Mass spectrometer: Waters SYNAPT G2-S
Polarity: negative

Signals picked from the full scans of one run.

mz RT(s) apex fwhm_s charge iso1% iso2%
212.129 388 5.1e3 4 - - -
885.913 389 6.8e3 3 2 93 -
415.234 390 3.0e4 3 - - -
345.150 390 7.1e3 4 1 15 -
305.161 390 6.3e3 4 - - -
215.129 390 4.5e3 4 - - -
850.395 391 2.1e4 3 2 93 -
361.203 391 9.0e3 3 - - -
569.335 392 5.1e4 3 - - -
329.161 392 3.4e4 6 1 16 3
256.156 392 1.3e4 4 - - -
401.182 394 7.8e3 3 - - -
200.129 395 7.6e4 5 - - -
305.161 395 9.6e3 3 - - -
225.150 396 3.2e4 4 1 13 -
212.129 396 8.7e3 7 1 13 -
413.219 396 8.3e3 5 1 18 -
317.161 396 8.1e3 4 - - -
383.171 396 6.0e3 4 - - -
387.204 397 3.4e4 7 1 16 4
227.129 397 1.8e4 5 1 11 -
183.139 397 1.1e4 4 - - -
371.136 397 7.4e3 6 - - -
183.103 399 9.0e3 3 - - -
415.235 400 6.9e4 3 1 21 -
401.219 400 2.2e4 5 1 20 -
329.162 400 6.5e3 4 - - -
201.113 400 5.5e3 4 - - -
244.156 401 4.6e4 4 - - -
353.035 402 1.6e5 8 1 13 5
273.077 402 3.3e4 7 1 14 2
481.209 402 2.3e4 4 1 22 8
222.114 402 1.1e4 4 - - -
415.198 402 8.9e3 4 1 25 -
254.140 402 8.7e3 4 - - -
385.188 402 5.7e3 3 - - -
197.155 403 1.1e4 3 - - -
417.214 403 7.7e3 4 - - -
429.214 403 4.5e3 5 - - -
224.129 404 4.9e3 13 - - -
401.220 406 1.1e4 5 - - -
316.123 407 4.7e4 7 1 13 4
553.341 407 2.5e4 5 1 30 -
351.149 407 4.8e3 5 - - -
317.161 408 1.3e4 4 - - -
212.129 408 7.9e3 6 1 15 -
403.235 408 5.6e3 4 1 22 -
198.114 409 1.0e4 3 - - -
257.082 410 1.4e4 6 - - -
255.161 410 9.9e3 4 1 15 -
379.177 411 5.1e3 4 1 21 8
226.145 412 4.3e4 3 1 13 -
224.130 413 2.7e4 3 1 12 -
242.140 413 4.7e3 3 - - -
239.166 414 1.4e4 6 - - -
214.145 415 8.1e3 4 - - -
233.095 416 1.5e4 9 1 12 -
401.219 420 4.6e3 6 - - -
343.177 421 3.6e5 4 - - -
310.203 423 6.6e3 4 - - -
238.145 424 1.4e4 5 1 12 -
277.145 424 7.3e3 3 - - -
347.024 427 1.4e4 7 1 17 5
266.140 428 1.4e5 4 - - -
364.998 431 4.8e3 9 1 18 -
238.145 432 6.3e3 3 - - -
253.145 433 5.2e3 10 1 15 -
379.013 435 7.5e3 11 1 19 7
413.183 438 1.1e4 6 - - -
345.192 441 1.5e4 4 - - -
413.218 442 5.5e3 5 1 23 -
371.208 444 1.8e6 4 1 17 2
227.129 444 1.6e4 4 1 15 -
439.196 444 1.3e4 4 1 18 -
491.158 444 6.4e3 4 - - -
251.129 445 3.0e4 5 1 13 -
346.170 456 2.0e4 7 1 18 5
330.138 459 1.7e4 9 1 18 6
335.060 460 4.1e4 8 1 14 5
363.018 460 8.9e3 8 1 19 3
385.224 467 6.3e5 4 1 17 2
453.212 467 1.5e4 5 1 26 -
265.145 470 5.0e3 8 1 21 -
344.154 482 2.8e5 10 1 13 4
526.353 527 2.4e4 4 1 24 -
466.332 527 1.7e4 4 - - -
299.096 531 1.9e4 4 - - -
333.171 531 5.6e3 15 1 17 -
580.364 532 5.3e3 4 - - -
299.260 536 6.0e3 4 1 18 -
311.202 545 9.4e3 3 - - -
301.158 551 2.7e4 15 1 14 2
568.364 554 1.1e4 4 1 25 -
377.143 556 7.7e3 3 1 28 -
487.238 563 5.4e3 43 - - -
327.127 565 5.3e4 3 1 21 5
328.129 566 7.9e3 10 1 31 -
353.143 573 5.1e4 5 1 23 -
379.159 575 6.9e4 3 1 25 -
279.233 575 1.1e4 3 1 21 -
341.143 581 3.7e4 5 1 22 3
367.159 588 8.5e3 8 1 26 6
383.191 591 4.5e3 21 1 29 9
355.159 598 1.2e5 4 1 22 5
255.233 598 7.4e3 3 - - -
281.249 600 4.4e3 4 1 17 -
381.175 601 6.6e4 4 1 24 -
116.928 606 5.3e3 89 - - -
369.175 609 9.3e3 5 1 29 -
369.175 617 6.7e3 5 1 37 -
836.584 624 1.2e4 28 1 49 14
265.148 631 7.7e4 10 1 10 4
383.191 637 1.1e5 5 1 24 5
283.265 637 7.1e3 5 - - -
309.175 650 2.3e4 9 1 14 -
279.164 651 6.4e3 10 1 16 -
297.154 653 9.3e3 14 1 19 6
353.201 661 1.2e4 9 1 18 5
397.227 667 6.6e3 10 1 21 7
421.227 668 2.3e4 8 1 20 6
293.179 672 6.0e4 9 1 13 5
311.169 677 2.4e4 18 1 19 6
337.206 692 9.7e3 10 1 18 -
325.185 703 1.9e4 22 - - -
339.201 735 5.3e3 30 1 23 -
199.996 798 1.9e5 4 2 16 -
321.044 798 1.3e5 4 1 13 -
422.983 798 5.8e4 4 1 14 -
438.958 798 3.4e4 4 1 14 17
401.001 798 2.4e4 5 1 13 -
213.976 798 2.1e4 4 2 15 -
207.994 798 2.1e4 4 2 22 -
173.997 798 1.7e4 3 2 16 -
206.986 798 1.3e4 5 2 19 -
320.036 798 1.2e4 3 - - -
529.067 798 1.2e4 4 1 19 9
215.991 798 1.0e4 3 - - -
205.978 798 8.8e3 3 - - -
351.018 798 7.1e3 4 - - -
438.980 798 6.6e3 4 1 12 -
258.992 798 6.6e3 4 1 11 -
199.006 798 5.8e3 3 - - -
454.953 798 5.5e3 4 1 15 20
268.038 798 5.3e3 3 - - -
165.999 798 5.2e3 4 - - -
436.962 798 5.1e3 3 - - -
336.030 798 5.0e3 3 - - -
175.005 798 4.9e3 3 - - -
215.002 798 4.4e3 3 - - -
112.985 800 8.6e3 4 - - -
174.956 802 2.1e4 5 1 3 -
304.914 802 1.3e4 4 - - -
130.966 803 4.9e3 8 - - -
529.067 807 5.6e3 10 1 26 12
199.996 811 1.1e4 8 2 21 -
190.928 815 6.4e3 10 1 5 -
